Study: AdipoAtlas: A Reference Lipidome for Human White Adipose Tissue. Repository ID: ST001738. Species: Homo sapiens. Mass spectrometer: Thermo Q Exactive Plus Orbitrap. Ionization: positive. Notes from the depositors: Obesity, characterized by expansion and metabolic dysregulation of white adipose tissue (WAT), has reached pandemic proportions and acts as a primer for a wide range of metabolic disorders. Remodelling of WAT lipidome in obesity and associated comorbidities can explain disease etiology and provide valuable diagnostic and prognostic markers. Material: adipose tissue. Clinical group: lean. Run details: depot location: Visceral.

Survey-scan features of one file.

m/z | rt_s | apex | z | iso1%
444.420 | 887 | 6.2e5 | 1 | 38
723.541 | 890 | 3.7e6 | 1 | 42
102.092 | 890 | 2.7e6 | - | -
410.313 | 890 | 9.1e5 | - | -
791.528 | 890 | 8.9e5 | 1 | 48
678.506 | 890 | 8.5e5 | 1 | 50
557.418 | 890 | 7.8e5 | 1 | 33
184.073 | 890 | 9.1e5 | - | -
677.511 | 890 | 8.9e5 | - | -
219.174 | 890 | 8.7e5 | - | -
100.076 | 892 | 6.2e6 | - | -
118.065 | 892 | 2.1e6 | - | -
409.310 | 892 | 2.9e6 | - | -
214.085 | 892 | 1.5e6 | - | -
118.065 | 895 | 2.0e6 | - | -
214.095 | 895 | 1.1e6 | - | -
164.013 | 895 | 9.5e5 | - | -
141.000 | 896 | 4.0e6 | - | -
118.065 | 896 | 2.1e6 | - | -
102.092 | 897 | 2.9e6 | - | -
149.023 | 897 | 2.0e6 | - | -
705.525 | 898 | 8.9e5 | - | -
118.065 | 898 | 2.2e6 | - | -
114.092 | 898 | 1.3e6 | - | -
214.084 | 900 | 1.1e6 | - | -
530.442 | 900 | 9.6e5 | 1 | 33
989.919 | 900 | 4.9e6 | 1 | 67
522.428 | 900 | 3.5e6 | 1 | 33
704.522 | 900 | 2.0e6 | - | -
158.154 | 900 | 8.0e5 | - | -
102.092 | 901 | 4.0e6 | - | -
214.086 | 901 | 4.0e6 | - | -
214.095 | 901 | 1.6e6 | 1 | 10
149.023 | 902 | 1.9e6 | - | -
118.065 | 905 | 2.3e6 | - | -
830.569 | 905 | 2.0e6 | 1 | 63
754.538 | 905 | 1.1e6 | - | -
164.013 | 905 | 1.0e6 | - | -
447.383 | 905 | 1.2e6 | - | -
102.092 | 907 | 3.2e6 | - | -
141.000 | 908 | 4.6e6 | - | -
149.023 | 908 | 1.8e6 | - | -
165.091 | 908 | 7.4e5 | 1 | 15
470.369 | 909 | 3.5e6 | - | -
485.339 | 909 | 9.4e5 | 1 | 38
125.986 | 909 | 8.1e5 | - | -
407.328 | 909 | 7.8e5 | 1 | 34
159.011 | 910 | 1.8e6 | - | -
214.085 | 910 | 1.1e6 | - | -
159.030 | 910 | 1.0e6 | 1 | 11
160.023 | 910 | 6.9e5 | - | -
416.365 | 912 | 5.2e6 | 1 | 29
102.092 | 912 | 3.4e6 | - | -
415.357 | 912 | 1.5e6 | - | -
445.368 | 912 | 8.0e5 | 1 | 31
118.065 | 913 | 2.1e6 | - | -
214.095 | 913 | 1.3e6 | - | -
114.092 | 914 | 1.4e6 | - | -
621.524 | 914 | 3.1e6 | 1 | 47
661.516 | 914 | 1.5e6 | 1 | 54
438.347 | 915 | 3.6e6 | 1 | 30
226.951 | 915 | 2.4e6 | - | -
677.559 | 916 | 6.7e5 | 1 | 39
454.321 | 916 | 9.9e5 | - | -
236.071 | 917 | 8.0e5 | 1 | 10
118.065 | 918 | 2.1e6 | - | -
121.966 | 918 | 6.6e5 | - | -
141.000 | 919 | 4.8e6 | - | -
146.980 | 920 | 4.2e6 | - | -
752.520 | 920 | 8.2e5 | 1 | 43
114.092 | 921 | 1.3e6 | - | -
218.129 | 923 | 2.0e6 | 1 | 14
184.073 | 925 | 8.1e5 | - | -
118.065 | 926 | 2.0e6 | - | -
711.541 | 927 | 2.6e6 | 1 | 45
507.402 | 927 | 4.3e6 | 1 | 31
778.535 | 927 | 1.6e6 | - | -
467.410 | 927 | 1.5e6 | 1 | 32
828.551 | 927 | 1.3e6 | 1 | 51
118.065 | 928 | 2.0e6 | - | -
214.084 | 929 | 1.4e6 | - | -
149.023 | 929 | 1.9e6 | - | -
523.376 | 929 | 1.1e6 | 1 | 32
502.447 | 929 | 9.3e5 | - | -
428.365 | 930 | 7.9e5 | - | -
118.065 | 931 | 2.1e6 | - | -
102.092 | 932 | 2.7e6 | - | -
214.095 | 933 | 1.2e6 | - | -
114.092 | 934 | 1.3e6 | - | -
118.065 | 935 | 2.2e6 | - | -
141.000 | 935 | 4.3e6 | - | -
493.425 | 935 | 1.1e6 | - | -
159.030 | 935 | 9.0e5 | - | -
199.189 | 936 | 1.8e6 | - | -
533.418 | 937 | 4.0e6 | 1 | 34
528.462 | 937 | 1.3e6 | 1 | 35
549.392 | 937 | 1.0e6 | 1 | 34
692.522 | 937 | 7.8e5 | 1 | 47
494.493 | 937 | 7.2e5 | 1 | 40
802.535 | 939 | 2.8e6 | - | -
214.095 | 939 | 1.1e6 | - | -
118.065 | 940 | 2.0e6 | - | -
403.357 | 940 | 6.2e5 | 1 | 35
803.539 | 940 | 1.5e6 | - | -
870.523 | 940 | 9.0e5 | - | -
872.539 | 940 | 8.3e5 | - | -
660.516 | 940 | 7.4e5 | 1 | 47
114.092 | 942 | 1.3e6 | - | -
102.092 | 944 | 3.8e6 | - | -
804.552 | 944 | 2.3e6 | 1 | 48
1199.773 | 944 | 1.0e6 | 1 | 73
1215.747 | 944 | 7.1e5 | 1 | 79
165.091 | 944 | 1.1e6 | - | -
1194.818 | 946 | 2.3e6 | 1 | 83
212.074 | 946 | 2.0e6 | - | -
165.091 | 947 | 5.3e6 | - | -
232.120 | 948 | 9.2e5 | - | -
784.576 | 949 | 2.0e6 | - | -
141.000 | 950 | 4.5e6 | - | -
149.023 | 950 | 1.9e6 | - | -
719.569 | 950 | 1.4e6 | 1 | 42
214.095 | 950 | 1.4e6 | 1 | 9
468.336 | 950 | 1.0e6 | 1 | 39
718.538 | 951 | 1.6e6 | - | -
214.085 | 951 | 1.3e6 | - | -
846.523 | 952 | 6.2e5 | 1 | 56
445.367 | 952 | 6.1e6 | 1 | 33
220.935 | 952 | 7.7e5 | - | -
738.506 | 952 | 6.3e5 | 1 | 40
768.553 | 953 | 1.8e6 | 1 | 46
559.433 | 953 | 5.8e6 | 1 | 36
452.362 | 953 | 4.7e6 | 1 | 30
519.441 | 953 | 4.2e6 | 1 | 38
118.065 | 953 | 2.3e6 | - | -
758.560 | 953 | 2.2e6 | 1 | 18
337.273 | 953 | 6.4e5 | 1 | 22
257.211 | 955 | 9.2e5 | 1 | 18
186.044 | 955 | 8.7e5 | - | -
575.407 | 955 | 9.0e5 | 1 | 43
149.023 | 956 | 2.1e6 | - | -
141.000 | 956 | 4.6e6 | - | -
118.065 | 956 | 2.4e6 | - | -
159.030 | 956 | 9.6e5 | 1 | 8
160.023 | 956 | 7.5e5 | - | -
284.295 | 956 | 6.5e5 | 1 | 23
137.096 | 957 | 8.5e5 | - | -
223.096 | 958 | 1.0e6 | - | -
166.094 | 959 | 1.8e6 | - | -
102.092 | 959 | 3.6e6 | 1 | 6
510.488 | 959 | 3.3e6 | 1 | 38
492.477 | 959 | 1.8e6 | 1 | 35
535.399 | 959 | 1.0e6 | 1 | 33
647.539 | 959 | 8.0e5 | - | -
532.470 | 960 | 2.5e6 | 1 | 33
786.524 | 960 | 6.8e5 | - | -
214.085 | 961 | 1.2e6 | - | -
214.084 | 961 | 1.2e6 | - | -
214.095 | 962 | 1.4e6 | - | -
759.587 | 963 | 4.6e6 | 1 | 38
764.542 | 963 | 3.3e6 | 1 | 40
742.561 | 963 | 1.8e6 | 1 | 50
184.073 | 963 | 1.3e6 | - | -
413.378 | 963 | 1.0e6 | - | -
569.541 | 963 | 7.3e5 | - | -
551.503 | 963 | 7.3e5 | - | -
794.568 | 963 | 6.7e5 | 1 | 50
339.289 | 964 | 2.0e6 | 1 | 26
236.071 | 964 | 7.2e5 | - | -
691.575 | 964 | 7.0e5 | - | -
114.092 | 965 | 1.4e6 | - | -
125.986 | 965 | 9.8e5 | - | -
797.530 | 965 | 6.5e5 | 1 | 58
102.092 | 965 | 2.7e6 | - | -
809.588 | 965 | 2.6e6 | 1 | 26
177.055 | 965 | 2.1e6 | - | -
368.389 | 965 | 1.9e6 | - | -
580.493 | 965 | 1.8e6 | 1 | 46
740.558 | 966 | 3.3e6 | 1 | 46
770.569 | 966 | 2.7e6 | - | -
125.000 | 966 | 1.2e6 | - | -
430.375 | 966 | 9.8e5 | - | -
766.534 | 966 | 7.8e5 | - | -
862.624 | 967 | 2.4e6 | 1 | 48
885.609 | 967 | 1.5e6 | - | -
771.572 | 967 | 1.3e6 | - | -
703.601 | 967 | 1.1e6 | - | -
834.590 | 968 | 9.4e5 | - | -
722.548 | 968 | 1.2e6 | - | -
757.042 | 968 | 6.2e5 | - | -
884.606 | 969 | 2.8e6 | - | -
371.264 | 969 | 1.3e6 | 1 | 10
125.000 | 969 | 2.6e6 | - | -
859.603 | 969 | 6.2e5 | 1 | 33
536.504 | 970 | 4.0e6 | - | -
703.542 | 970 | 2.3e6 | 1 | 42
118.065 | 970 | 2.2e6 | - | -
558.485 | 970 | 1.9e6 | 1 | 39
518.493 | 970 | 1.7e6 | 1 | 37
703.533 | 970 | 9.6e5 | - | -
726.057 | 970 | 3.4e6 | 1 | 19
828.551 | 971 | 3.4e6 | 1 | 51
809.587 | 971 | 1.2e6 | - | -
858.600 | 971 | 9.5e5 | - | -
125.000 | 971 | 2.2e6 | - | -
537.507 | 971 | 1.3e6 | - | -
175.891 | 971 | 1.1e6 | - | -
723.049 | 972 | 1.5e6 | 2 | 60
1076.840 | 972 | 1.2e6 | 2 | 151
741.530 | 973 | 2.6e6 | 1 | 41
118.065 | 973 | 2.0e6 | - | -
1428.124 | 973 | 1.2e6 | 1 | 91
445.367 | 973 | 1.2e6 | - | -
791.577 | 973 | 9.5e5 | - | -
171.149 | 973 | 7.6e5 | - | -
141.000 | 974 | 4.3e6 | - | -
149.023 | 975 | 2.1e6 | - | -
790.574 | 975 | 1.7e6 | - | -
214.095 | 975 | 1.2e6 | - | -
1441.214 | 976 | 8.2e5 | 1 | 96
223.096 | 977 | 9.2e5 | - | -
118.065 | 978 | 2.1e6 | - | -
177.055 | 978 | 2.0e6 | - | -
214.084 | 978 | 1.1e6 | - | -
1409.104 | 978 | 7.1e5 | 1 | 94
141.000 | 979 | 4.5e6 | - | -
760.628 | 980 | 5.5e6 | 1 | 44
102.092 | 980 | 3.5e6 | - | -
793.543 | 980 | 2.2e6 | - | -
544.303 | 980 | 1.6e6 | 1 | 26
737.640 | 980 | 1.5e6 | - | -
361.273 | 980 | 8.3e5 | - | -
794.547 | 982 | 9.6e5 | - | -
728.519 | 982 | 3.2e6 | 1 | 42
764.522 | 982 | 1.1e6 | 1 | 42
727.038 | 982 | 6.2e5 | 2 | 67
214.084 | 983 | 1.3e6 | - | -
740.046 | 984 | 7.1e5 | 1 | 48
149.023 | 985 | 1.8e6 | - | -
755.538 | 985 | 3.0e6 | 1 | 22
822.522 | 985 | 1.3e6 | 1 | 50
102.092 | 986 | 4.4e6 | - | -
751.572 | 986 | 1.2e6 | 1 | 50
765.053 | 987 | 6.3e5 | - | -
770.509 | 987 | 8.0e5 | 1 | 43
731.596 | 988 | 1.1e6 | - | -
792.589 | 989 | 1.5e6 | - | -
214.095 | 989 | 1.4e6 | - | -
722.511 | 989 | 2.3e6 | 1 | 48
214.084 | 989 | 1.2e6 | - | -
730.593 | 990 | 4.8e6 | - | -
740.558 | 990 | 3.8e6 | 1 | 52
735.562 | 990 | 2.2e6 | 1 | 16
767.577 | 990 | 1.4e6 | - | -
714.566 | 990 | 1.2e6 | 1 | 55
748.527 | 992 | 7.7e5 | - | -
766.574 | 992 | 2.7e6 | - | -
780.044 | 992 | 7.8e5 | - | -
806.555 | 993 | 1.1e6 | - | -
821.528 | 993 | 6.7e5 | - | -
779.543 | 994 | 9.1e5 | - | -
817.558 | 994 | 6.9e5 | 1 | 51
793.592 | 994 | 6.7e5 | - | -
785.578 | 994 | 5.5e6 | 1 | 16
627.534 | 994 | 2.4e6 | 1 | 48
872.538 | 994 | 1.7e6 | 1 | 50
820.524 | 994 | 1.2e6 | - | -
805.052 | 994 | 1.0e6 | - | -
887.563 | 994 | 8.8e5 | 1 | 71
700.572 | 994 | 7.1e5 | 1 | 54
337.273 | 994 | 6.2e5 | - | -
830.566 | 995 | 4.3e6 | 1 | 50
904.590 | 995 | 1.5e6 | 1 | 46
118.065 | 995 | 2.2e6 | - | -
159.011 | 996 | 1.9e6 | 1 | 9
520.303 | 996 | 9.8e5 | - | -
141.000 | 997 | 5.0e6 | - | -
102.092 | 997 | 3.5e6 | - | -
792.551 | 997 | 1.4e6 | 2 | 75
782.606 | 997 | 9.4e5 | 1 | 46
578.512 | 998 | 1.0e6 | - | -
144.982 | 998 | 5.0e6 | - | -
699.574 | 999 | 8.0e5 | - | -
189.640 | 999 | 8.3e5 | - | -
118.065 | 1000 | 2.1e6 | - | -
717.590 | 1001 | 2.0e6 | 1 | 46
698.571 | 1001 | 1.8e6 | - | -
768.590 | 1001 | 7.2e5 | - | -
1336.073 | 1001 | 6.5e5 | 1 | 91
834.600 | 1001 | 3.7e6 | 1 | 69
728.559 | 1001 | 9.5e5 | 1 | 53
398.762 | 1002 | 6.9e5 | - | -
698.511 | 1002 | 6.3e5 | 1 | 47
141.000 | 1002 | 4.8e6 | - | -
159.011 | 1002 | 1.7e6 | - | -
214.095 | 1002 | 1.1e6 | - | -
758.513 | 1002 | 8.9e5 | - | -
159.030 | 1003 | 1.0e6 | - | -
790.574 | 1005 | 3.3e6 | 1 | 60
740.522 | 1005 | 2.3e6 | 1 | 47
189.640 | 1005 | 1.8e6 | 2 | 15
766.537 | 1005 | 1.5e6 | - | -
632.525 | 1005 | 1.2e6 | - | -
797.527 | 1005 | 8.7e5 | - | -
189.891 | 1005 | 8.5e5 | - | -
769.558 | 1005 | 9.9e5 | - | -
144.982 | 1006 | 3.8e6 | - | -
214.084 | 1006 | 1.3e6 | - | -
767.543 | 1006 | 9.5e5 | - | -
141.000 | 1007 | 4.1e6 | 1 | 9
1464.155 | 1007 | 6.4e5 | - | -
707.597 | 1007 | 2.4e6 | - | -
816.590 | 1008 | 7.8e5 | - | -
770.061 | 1008 | 7.1e5 | - | -
758.598 | 1008 | 3.3e6 | 1 | 46
610.184 | 1008 | 1.1e6 | 1 | 48
759.618 | 1008 | 6.9e5 | - | -
1159.332 | 1009 | 7.1e5 | 2 | 163
102.092 | 1010 | 2.9e6 | - | -
141.000 | 1010 | 3.8e6 | - | -
1172.840 | 1010 | 7.4e5 | 2 | 85
1173.844 | 1011 | 6.2e5 | - | -
144.982 | 1012 | 5.1e6 | - | -
141.000 | 1012 | 4.6e6 | - | -
217.089 | 1013 | 1.3e6 | - | -
159.030 | 1013 | 9.6e5 | - | -
796.524 | 1014 | 1.5e6 | - | -
848.538 | 1014 | 2.7e6 | - | -
793.558 | 1014 | 1.3e6 | 2 | 86
781.052 | 1015 | 2.2e6 | - | -
727.572 | 1015 | 1.7e6 | 1 | 46
141.000 | 1015 | 4.1e6 | - | -
144.982 | 1016 | 6.0e6 | - | -
102.092 | 1016 | 3.4e6 | - | -
849.542 | 1016 | 1.2e6 | 1 | 33
429.373 | 1017 | 1.1e6 | 1 | 26
214.084 | 1018 | 1.3e6 | - | -
146.980 | 1018 | 2.9e6 | - | -
165.091 | 1018 | 1.1e6 | - | -
495.441 | 1019 | 3.6e6 | 1 | 34
716.522 | 1019 | 2.6e6 | 1 | 41
535.433 | 1019 | 1.5e6 | 1 | 27
748.527 | 1019 | 2.8e6 | - | -
742.537 | 1019 | 2.0e6 | 1 | 46
562.452 | 1019 | 6.5e5 | - | -
144.982 | 1020 | 5.8e6 | 1 | 7
141.000 | 1021 | 4.6e6 | - | -
285.242 | 1021 | 7.4e5 | - | -
146.980 | 1021 | 2.6e6 | - | -
530.478 | 1021 | 2.4e6 | 1 | 40
561.449 | 1021 | 1.9e6 | - | -
749.530 | 1021 | 1.4e6 | 1 | 25
214.084 | 1021 | 1.3e6 | - | -
739.572 | 1022 | 9.5e5 | 1 | 44
212.074 | 1022 | 2.3e6 | - | -
522.460 | 1022 | 1.8e6 | 1 | 21
818.605 | 1022 | 1.8e6 | 1 | 50
778.072 | 1022 | 8.7e5 | 2 | 102
118.065 | 1023 | 2.0e6 | - | -
753.645 | 1023 | 8.2e5 | 1 | 49
159.011 | 1023 | 1.9e6 | - | -
257.211 | 1023 | 7.0e5 | 1 | 28
100.076 | 1024 | 6.0e6 | - | -
214.094 | 1024 | 1.1e6 | - | -
521.456 | 1025 | 4.7e6 | - | -
690.543 | 1025 | 4.6e6 | 1 | 43
776.097 | 1025 | 1.0e6 | 1 | 14
791.081 | 1025 | 8.2e5 | - | -
774.542 | 1025 | 7.5e5 | - | -
685.435 | 1026 | 2.6e6 | 1 | 44
777.601 | 1026 | 1.9e6 | 1 | 17
1342.927 | 1026 | 1.5e6 | 1 | 77
708.511 | 1026 | 8.2e5 | 1 | 51
188.401 | 1026 | 7.0e5 | - | -
701.410 | 1026 | 7.0e5 | - | -
792.573 | 1026 | 6.9e5 | - | -
141.000 | 1027 | 4.3e6 | - | -
522.524 | 1028 | 2.5e6 | 1 | 35
830.566 | 1029 | 1.1e6 | - | -
177.055 | 1030 | 1.8e6 | - | -
822.540 | 1030 | 6.4e5 | - | -
118.065 | 1031 | 2.1e6 | - | -
214.095 | 1032 | 1.2e6 | - | -
223.096 | 1032 | 1.0e6 | - | -
144.982 | 1032 | 5.8e6 | - | -
214.084 | 1032 | 1.5e6 | - | -
149.023 | 1034 | 1.8e6 | - | -
788.556 | 1035 | 4.2e6 | 1 | 50
843.582 | 1035 | 1.9e6 | 1 | 56
814.572 | 1035 | 1.3e6 | 1 | 42
768.553 | 1035 | 1.2e6 | 1 | 42
738.541 | 1035 | 8.3e5 | 1 | 49
796.584 | 1035 | 3.2e6 | 1 | 58
102.092 | 1035 | 3.0e6 | - | -
874.553 | 1035 | 1.2e6 | 1 | 52
101.079 | 1035 | 6.6e5 | - | -
103.956 | 1036 | 1.0e6 | - | -
141.000 | 1038 | 4.8e6 | - | -
160.023 | 1038 | 6.7e5 | - | -
118.065 | 1038 | 2.0e6 | - | -
587.464 | 1039 | 4.3e6 | 1 | 40
